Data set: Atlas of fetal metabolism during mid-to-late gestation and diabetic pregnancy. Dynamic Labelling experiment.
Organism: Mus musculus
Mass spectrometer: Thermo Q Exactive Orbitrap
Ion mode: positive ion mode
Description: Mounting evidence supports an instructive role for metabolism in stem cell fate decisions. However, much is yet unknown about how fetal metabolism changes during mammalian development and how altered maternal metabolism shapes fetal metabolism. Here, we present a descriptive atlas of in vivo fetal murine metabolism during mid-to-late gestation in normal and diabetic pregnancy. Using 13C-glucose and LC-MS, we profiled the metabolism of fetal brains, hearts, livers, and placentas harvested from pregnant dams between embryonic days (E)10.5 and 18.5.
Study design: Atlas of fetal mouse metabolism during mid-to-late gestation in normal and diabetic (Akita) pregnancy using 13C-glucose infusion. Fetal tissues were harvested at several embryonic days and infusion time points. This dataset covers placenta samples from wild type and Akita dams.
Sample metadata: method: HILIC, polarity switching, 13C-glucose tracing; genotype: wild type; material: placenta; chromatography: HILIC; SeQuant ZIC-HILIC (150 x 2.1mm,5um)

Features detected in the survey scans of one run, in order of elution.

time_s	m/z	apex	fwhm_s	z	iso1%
139	332.8674	1.8e4	48	-	-
139	112.0507	1.5e4	20	-	-
139	254.1013	1.3e4	54	-	-
139	212.0219	7.1e3	20	-	-
143	136.0614	8.3e4	27	-	-
143	146.9798	3.0e4	125	-	-
143	127.0863	1.1e4	41	-	-
143	101.0792	1.0e4	17	-	-
143	121.9660	9.8e3	89	-	-
143	350.8336	7.9e3	34	-	-
143	301.1058	7.6e3	21	-	-
143	334.8643	6.9e3	34	-	-
143	390.8256	5.9e3	14	-	-
143	103.9557	5.1e3	64	-	-
146	144.9817	6.6e4	121	-	-
146	80.9482	1.2e4	41	-	-
146	186.9115	7.2e3	38	-	-
149	86.0604	7.9e4	24	-	-
149	124.0867	3.1e4	24	-	-
149	161.0916	2.1e4	35	-	-
149	235.0116	8.4e3	51	-	-
153	95.0857	8.6e4	17	-	-
153	125.0706	3.4e4	31	-	-
153	292.0344	9.6e3	44	-	-
153	141.1019	6.4e3	41	-	-
157	130.0859	7.7e4	24	-	-
157	127.0499	3.8e4	31	-	-
157	123.0397	1.8e4	14	-	-
157	108.0445	1.5e4	24	-	-
157	80.0498	1.4e4	24	-	-
157	302.3040	7.1e3	21	-	-
157	82.9453	5.0e3	34	-	-
160	175.0472	7.2e4	24	-	-
160	206.0806	4.3e4	27	-	-
160	221.1690	2.8e4	21	2	22
160	119.0602	2.1e4	21	-	-
160	96.0446	1.4e4	27	-	-
160	113.1185	9.0e3	37	-	-
160	188.0700	8.4e3	24	-	-
160	108.0808	8.1e3	102	-	-
160	160.0752	7.8e3	24	-	-
160	250.0440	6.1e3	14	-	-
160	193.1580	5.8e3	41	-	-
160	388.2525	4.5e3	34	-	-
163	124.0390	3.1e4	44	-	-
163	170.0919	2.4e4	34	-	-
163	113.1091	2.1e4	57	-	-
163	177.0653	1.4e4	27	-	-
163	123.0418	1.4e4	14	-	-
163	110.0965	1.3e4	74	-	-
163	125.0819	8.1e3	51	-	-
163	462.1447	4.8e3	44	-	-
163	96.0795	4.7e3	24	-	-
167	95.0857	7.9e4	36	-	-
167	112.1080	3.7e4	73	-	-
167	122.0599	8.3e3	90	-	-
167	97.0398	7.1e3	13	-	-
167	186.1847	4.4e3	33	-	-
170	147.0759	2.1e4	30	-	-
170	250.0924	2.0e4	23	-	-
170	220.1319	1.2e4	57	-	-
170	200.0910	7.4e3	67	-	-
170	156.9480	7.3e3	27	-	-
170	114.1276	7.2e3	50	-	-
170	148.9818	6.2e3	16	-	-
170	156.0648	6.0e3	38	-	-
170	115.0502	5.6e3	27	-	-
170	167.0922	5.3e3	17	-	-
170	176.0912	5.1e3	33	-	-
174	168.0650	7.3e4	26	-	-
174	150.0546	4.7e4	26	-	-
174	169.0606	1.4e4	30	-	-
174	254.1163	9.8e3	33	-	-
174	85.0763	5.6e3	86	-	-
174	87.0556	4.7e3	37	-	-
174	146.1647	3.9e3	36	-	-
177	132.0651	5.9e4	30	1	10
177	106.0864	1.9e4	36	-	-
177	85.0278	1.6e4	23	-	-
177	178.0527	1.5e4	46	-	-
177	122.0234	1.0e4	13	-	-
177	140.0814	9.9e3	23	-	-
177	232.1643	9.7e3	36	-	-
177	213.0297	9.5e3	51	-	-
177	280.1532	8.8e3	51	-	-
177	267.0076	7.1e3	23	-	-
177	174.1484	6.6e3	30	-	-
177	90.0176	6.5e3	37	-	-
177	199.9723	6.1e3	33	-	-
177	245.0257	5.9e3	27	-	-
177	316.1741	5.8e3	66	-	-
177	140.0338	5.4e3	13	-	-
177	208.1327	5.3e3	19	-	-
177	226.0813	4.9e3	13	-	-
180	90.0552	6.0e4	50	-	-
180	212.1040	2.0e4	99	-	-
180	182.0555	1.6e4	43	-	-
180	109.0318	1.4e4	20	-	-
180	215.0476	1.3e4	42	-	-
180	248.1271	1.2e4	36	-	-
180	324.0902	6.8e3	16	-	-
180	258.0729	5.8e3	16	-	-
180	132.0111	5.2e3	13	-	-
183	244.1534	6.7e4	43	1	11
183	266.1375	6.3e4	43	1	16
183	154.0605	3.8e4	29	-	-
183	171.0759	3.7e4	50	-	-
183	377.1440	1.8e4	29	-	-
183	220.1061	9.2e3	26	-	-
183	308.0837	9.1e3	29	-	-
183	346.2208	8.4e3	55	-	-
183	250.8908	8.0e3	96	-	-
183	185.0914	7.6e3	36	-	-
183	286.1021	7.4e3	26	-	-
183	99.0442	7.2e3	66	-	-
183	266.9136	6.3e3	47	-	-
183	317.9957	6.1e3	33	-	-
183	290.8830	5.8e3	29	-	-
183	357.9878	5.5e3	30	-	-
183	329.0037	5.4e3	89	-	-
183	256.0579	5.2e3	36	-	-
183	148.0963	4.4e3	37	-	-
183	147.0800	4.3e3	36	-	-
186	103.0542	3.9e4	10	-	-
186	305.0842	2.3e4	36	-	-
186	162.9973	1.7e4	26	-	-
186	180.0874	1.5e4	36	-	-
186	206.1170	1.2e4	33	-	-
186	117.0546	8.8e3	23	-	-
186	168.0320	6.6e3	29	-	-
186	182.0477	6.5e3	50	-	-
186	195.0962	6.1e3	39	-	-
186	298.1634	5.9e3	26	-	-
186	399.1255	4.5e3	16	-	-
186	318.8987	4.0e3	23	-	-
190	239.1016	2.4e4	26	-	-
190	288.1793	1.5e4	53	-	-
190	631.8003	9.0e3	16	-	-
190	255.1441	6.4e3	23	-	-
190	112.1245	6.0e3	86	-	-
190	94.0654	3.9e3	20	-	-
193	95.0606	4.4e4	102	-	-
193	113.0709	2.1e4	29	-	-
193	126.0217	2.1e4	32	-	-
193	312.1288	2.0e4	32	-	-
193	173.0804	2.0e4	59	-	-
193	310.1636	1.9e4	39	-	-
193	283.1025	1.7e4	29	-	-
193	120.0757	1.6e4	16	-	-
193	211.9957	1.6e4	36	-	-
193	245.0580	1.3e4	46	-	-
193	245.0944	9.3e3	29	-	-
193	334.1107	8.7e3	29	-	-
193	264.1251	6.6e3	39	-	-
193	233.1512	6.1e3	33	-	-
193	152.0702	5.4e3	55	-	-
193	186.1119	4.4e3	39	-	-
193	154.0444	3.8e3	29	-	-
196	160.1327	5.8e4	39	-	-
196	113.0345	5.0e4	23	-	-
196	156.9980	5.0e4	16	-	-
196	356.0052	1.7e4	29	-	-
196	319.1639	1.5e4	39	-	-
196	232.1414	1.3e4	33	-	-
196	178.9799	1.1e4	13	-	-
196	227.0284	1.1e4	23	-	-
196	214.0635	1.1e4	45	-	-
196	180.0320	9.0e3	26	-	-
196	156.0650	7.3e3	39	-	-
196	214.0681	6.8e3	49	-	-
196	321.0581	5.9e3	19	-	-
196	179.1254	5.3e3	62	-	-
196	235.0743	5.1e3	32	-	-
196	181.0964	4.0e3	58	-	-
196	209.0593	3.9e3	32	-	-
200	250.0418	3.6e4	32	-	-
200	316.0131	1.6e4	35	-	-
200	421.9767	1.1e4	23	-	-
200	251.0766	1.1e4	19	-	-
200	397.1096	6.6e3	16	-	-
200	246.1439	5.3e3	45	-	-
200	148.0752	5.1e3	19	-	-
200	190.0139	3.6e3	23	-	-
203	192.0860	2.5e4	56	-	-
203	120.0770	2.0e4	22	-	-
203	271.1129	1.4e4	32	-	-
203	273.0582	1.1e4	26	-	-
203	290.0848	6.0e3	13	-	-
206	120.0655	3.3e4	76	-	-
206	231.0832	1.8e4	29	-	-
206	85.0278	1.7e4	32	-	-
206	280.0892	1.4e4	25	-	-
206	224.0732	6.7e3	26	-	-
206	161.1362	6.3e3	32	-	-
206	307.9997	5.3e3	31	-	-
206	119.0728	4.9e3	16	-	-
206	135.1165	4.9e3	58	-	-
206	272.1165	4.6e3	13	-	-
206	175.0896	4.6e3	55	-	-
206	115.0502	3.4e3	13	-	-
209	269.0999	1.4e4	29	-	-
209	257.1123	1.1e4	29	-	-
209	85.0287	7.1e3	29	-	-
209	214.1431	6.5e3	39	-	-
209	72.0448	5.5e3	49	-	-
209	184.0572	5.3e3	42	-	-
209	273.1199	4.8e3	19	-	-
212	256.1169	5.4e4	45	1	15
212	230.1378	4.6e4	48	1	13
212	126.0660	1.7e4	35	-	-
212	328.0948	1.6e4	19	-	-
212	258.1074	1.5e4	29	-	-
212	252.0531	1.0e4	25	-	-
212	361.1378	9.7e3	38	-	-
212	372.0762	6.3e3	26	-	-
212	98.9843	4.9e3	66	-	-
212	213.1592	4.8e3	71	-	-
212	278.9678	4.3e3	16	-	-
216	274.1637	6.3e4	57	1	14
216	139.0419	1.1e4	22	-	-
216	135.0025	9.7e3	25	-	-
216	332.8671	6.4e3	19	-	-
216	302.1583	5.9e3	48	-	-
216	126.0548	4.9e3	25	-	-
216	169.1329	4.0e3	26	-	-
219	115.0694	7.1e4	9	-	-
219	164.0372	1.3e4	32	-	-
219	137.0585	1.2e4	25	-	-
219	226.0679	1.1e4	31	-	-
219	219.1358	9.8e3	22	-	-
219	319.1386	8.8e3	25	-	-
219	140.9586	6.0e3	25	-	-
222	146.0266	1.7e4	29	-	-
222	162.0213	1.5e4	22	-	-
222	179.0480	1.5e4	22	-	-
222	228.0838	7.0e3	41	-	-
222	330.0585	5.4e3	22	-	-
222	100.0217	4.5e3	16	-	-
225	112.1082	3.8e4	77	-	-
225	114.0618	3.4e4	15	-	-
225	74.0605	3.2e4	41	-	-
225	114.0695	2.7e4	19	-	-
225	76.0397	1.3e4	32	-	-
225	110.0601	1.1e4	45	-	-
225	162.0132	9.3e3	22	-	-
225	227.1131	8.5e3	41	-	-
225	171.0620	7.6e3	15	-	-
228	131.0487	8.4e4	19	-	-
228	95.0857	8.1e4	174	-	-
228	166.0775	3.6e4	12	-	-
228	159.0647	3.3e4	28	-	-
228	158.0811	3.2e4	28	-	-
228	206.1017	2.5e4	44	-	-
228	217.1174	2.4e4	29	-	-
228	172.1519	1.8e4	87	-	-
228	362.0843	1.7e4	18	-	-
228	192.1377	1.4e4	61	-	-
228	203.0808	1.2e4	32	-	-
228	100.0395	8.1e3	29	-	-
228	182.0805	7.9e3	29	-	-
228	149.0806	7.1e3	19	-	-
228	310.1384	6.8e3	15	-	-
228	218.1099	6.3e3	74	-	-
231	107.0492	8.8e4	9	-	-
231	88.0760	7.3e4	19	-	-
231	167.0830	6.9e4	9	-	-
231	209.0681	6.3e4	13	-	-
231	146.1172	5.7e4	35	-	-
231	276.1946	5.6e4	156	-	-
231	115.0631	5.0e4	26	-	-
231	248.0632	5.0e4	26	-	-
231	158.1259	4.7e4	23	-	-
231	197.9802	4.7e4	16	-	-
231	231.1071	4.2e4	25	-	-
231	152.0562	3.7e4	28	-	-
231	212.1049	3.5e4	77	-	-
231	222.1067	3.4e4	26	-	-
231	255.1328	3.3e4	38	-	-
231	421.1363	3.3e4	9	-	-
231	226.0233	3.2e4	9	-	-
231	161.0916	3.2e4	13	-	-
231	132.0526	2.6e4	13	-	-
231	110.0713	2.6e4	35	-	-
231	202.0705	2.4e4	26	-	-
231	188.0536	2.2e4	23	-	-
231	105.0700	1.8e4	19	-	-
231	215.0761	1.7e4	19	-	-
231	156.0763	1.6e4	42	-	-
231	188.0913	1.6e4	25	-	-
231	93.0701	1.6e4	19	-	-
231	158.0964	1.4e4	26	-	-
231	173.0917	1.3e4	22	-	-
231	113.1183	1.2e4	32	-	-
231	161.0956	1.2e4	23	-	-
231	417.1962	1.2e4	22	-	-
231	186.0754	1.1e4	28	-	-
231	292.0342	1.0e4	32	-	-
231	253.1283	9.3e3	22	-	-
231	232.1282	9.2e3	15	-	-
231	401.2457	8.5e3	74	-	-
231	215.1019	7.8e3	67	-	-
231	258.2782	7.5e3	91	-	-
234	136.0478	7.1e4	26	-	-
234	187.1071	4.6e4	19	-	-
234	241.0785	4.2e4	35	1	28
234	114.0622	3.1e4	22	-	-
234	181.0522	3.1e4	29	-	-
234	124.0867	2.3e4	67	-	-
234	212.0736	1.9e4	26	-	-
234	163.0416	1.8e4	26	-	-
234	221.1035	1.8e4	26	-	-
234	192.1012	1.6e4	38	-	-
234	112.1173	1.6e4	115	-	-
234	158.1395	1.3e4	16	-	-
234	325.1525	1.3e4	19	-	-
234	139.1226	1.2e4	125	-	-
234	80.9482	1.0e4	38	-	-
234	244.0885	9.8e3	38	-	-
234	113.0597	9.4e3	125	-	-
234	327.0066	7.8e3	105	-	-
234	406.2009	7.5e3	67	-	-
234	233.1125	6.5e3	32	-	-
234	80.0249	4.6e3	22	-	-
238	189.0725	3.6e4	23	-	-
238	267.1328	2.8e4	23	-	-
238	218.1490	2.8e4	38	-	-
238	320.0951	2.4e4	32	-	-
238	113.0345	1.7e4	19	-	-
238	201.0864	1.4e4	26	-	-
238	115.0501	9.6e3	26	-	-
238	186.0867	6.6e3	28	-	-
238	111.0441	5.6e3	74	-	-
241	158.1226	8.6e4	32	-	-
241	144.9270	7.1e4	39	-	-
241	229.1538	6.8e4	41	-	-
241	159.1142	5.9e4	29	-	-
241	298.1133	5.7e4	29	-	-
241	220.1002	2.9e4	32	-	-
241	315.2263	2.0e4	26	-	-
241	264.0371	1.3e4	16	-	-
241	246.1326	1.2e4	26	-	-
241	288.1429	8.8e3	26	-	-
241	226.9038	8.5e3	38	-	-
241	167.0689	8.2e3	23	-	-
241	261.2162	7.3e3	23	-	-
244	148.0600	8.7e4	16	-	-
244	144.0651	5.5e4	20	-	-
244	158.1085	5.5e4	35	-	-
244	137.0501	5.1e4	13	-	-
244	106.0499	5.0e4	23	-	-
244	139.0580	3.4e4	26	-	-
244	155.0447	2.0e4	17	-	-
248	295.0650	6.2e4	19	-	-
248	143.1174	3.2e4	26	-	-
248	119.0350	2.8e4	16	-	-
248	181.0090	1.9e4	16	-	-
248	601.3310	1.8e4	32	-	-
248	84.0798	1.7e4	13	-	-
248	99.0442	1.4e4	17	-	-
251	189.0865	6.9e4	32	1	20
251	268.1393	6.6e4	19	-	-
251	120.0442	4.1e4	13	-	-
251	172.0597	4.1e4	32	-	-
251	255.0899	4.0e4	29	-	-
251	192.0238	2.5e4	20	-	-
251	168.0684	2.3e4	23	-	-
251	110.0349	2.2e4	16	-	-
251	154.0858	1.9e4	32	-	-
251	148.0964	1.6e4	20	-	-
251	222.0129	1.2e4	13	-	-
251	329.0035	1.0e4	20	-	-
254	146.0594	9.0e4	16	-	-
254	231.0730	8.8e4	16	-	-
254	132.0964	7.2e4	19	-	-
254	214.0981	4.7e4	35	-	-
254	94.0653	4.5e4	13	-	-
254	166.0469	4.4e4	16	-	-
254	129.0656	4.3e4	16	-	-
254	216.0575	4.1e4	23	-	-
254	171.0759	4.0e4	26	-	-
254	165.0856	3.6e4	16	-	-
254	221.0912	3.6e4	20	-	-
254	253.0549	3.4e4	13	-	-
254	163.0729	2.7e4	13	-	-
254	174.0546	2.7e4	13	-	-
254	147.0759	2.6e4	13	-	-
254	163.0861	2.5e4	13	-	-
254	114.0550	1.8e4	16	-	-
257	219.1692	5.8e4	16	-	-
257	256.0959	5.4e4	19	-	-
257	157.0605	5.0e4	13	-	-
257	213.1226	3.4e4	32	-	-
257	176.9992	2.7e4	19	-	-
257	300.2884	2.7e4	13	-	-
257	98.0966	2.4e4	77	-	-
260	139.0497	7.1e4	16	-	-
260	84.0804	5.6e4	29	-	-
263	178.1221	5.9e4	106	-	-
263	133.0985	4.4e4	22	-	-
267	287.1953	6.8e4	19	-	-
